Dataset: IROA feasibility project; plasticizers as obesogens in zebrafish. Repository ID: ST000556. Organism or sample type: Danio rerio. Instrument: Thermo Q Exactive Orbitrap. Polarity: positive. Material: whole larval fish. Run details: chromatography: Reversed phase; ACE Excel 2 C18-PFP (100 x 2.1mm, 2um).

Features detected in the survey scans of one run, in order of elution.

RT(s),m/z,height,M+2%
298,120.981,1.8e5,-
298,187.986,1.0e5,-
300,88.076,9.6e4,-
303,99.003,8.0e4,-
304,161.969,9.3e4,-
310,140.982,7.5e4,-
310,148.976,3.0e5,-
310,90.976,8.4e4,-
311,160.973,4.7e4,-
313,92.010,3.5e4,-
314,90.976,8.9e4,-
314,126.998,5.0e4,-
315,145.954,3.9e4,-
317,79.520,9.0e4,-
317,189.123,4.0e4,-
318,167.034,6.0e4,-
318,176.040,1.7e5,-
318,164.531,1.1e5,-
319,143.054,4.0e4,-
319,236.077,6.4e4,-
319,276.070,6.3e4,-
320,116.966,1.6e5,-
320,105.003,5.4e4,-
321,166.986,7.5e4,-
326,203.139,3.5e4,-
329,151.994,3.5e4,-
331,90.976,1.0e5,-
332,126.027,5.4e4,-
335,186.980,9.5e4,-
335,82.537,7.9e4,-
336,88.076,8.9e4,-
337,174.053,3.6e4,-
337,79.520,8.7e4,-
337,82.022,3.8e4,-
337,147.112,4.7e4,-
339,82.537,1.3e5,-
339,184.985,2.3e5,-
339,228.133,3.7e4,-
345,107.033,4.2e4,-
345,156.042,2.9e5,-
347,88.521,6.2e4,-
347,79.520,1.1e5,-
347,81.014,5.9e4,-
347,122.547,5.1e4,-
348,176.013,3.6e4,-
350,129.052,3.7e4,-
350,83.038,3.6e4,-
352,211.002,6.2e4,-
352,90.504,4.9e4,-
352,82.022,3.9e4,-
353,83.037,4.3e4,-
353,82.022,3.9e4,-
355,82.022,4.1e4,-
355,228.133,3.8e4,-
355,83.037,4.5e4,-
356,83.022,1.9e5,-
357,134.045,1.3e5,-
360,77.999,3.8e4,-
360,90.502,5.6e4,-
361,224.127,5.2e4,-
361,189.123,8.6e4,-
361,90.550,5.0e4,-
361,208.628,3.8e4,-
362,209.054,4.7e4,-
362,208.047,1.2e5,-
363,115.039,4.1e4,-
363,82.022,5.1e4,-
363,77.999,4.6e4,-
363,202.179,2.0e5,-
365,252.108,4.5e4,-
365,83.536,7.3e4,-
365,157.083,1.8e5,-
365,307.043,5.9e4,-
365,163.026,4.8e4,-
365,82.022,4.8e4,-
365,138.043,4.1e4,-
366,77.999,5.0e4,-
366,70.514,3.8e4,-
366,258.480,1.9e5,-
367,83.037,6.3e4,-
369,83.022,1.0e5,-
369,83.536,8.2e4,-
369,266.657,5.1e4,-
369,223.802,5.0e4,-
369,124.076,7.5e4,-
370,77.999,4.9e4,-
370,161.081,5.2e4,-
371,143.070,6.5e4,-
371,125.059,1.8e5,-
371,183.062,1.7e5,-
371,129.536,9.3e4,-
371,77.999,5.3e4,-
371,103.039,3.6e4,-
372,70.514,3.8e4,-
372,83.037,6.1e4,-
373,239.102,8.7e4,-
373,195.110,8.9e4,-
373,131.974,6.4e4,-
373,173.129,5.7e4,-
373,156.102,8.5e4,-
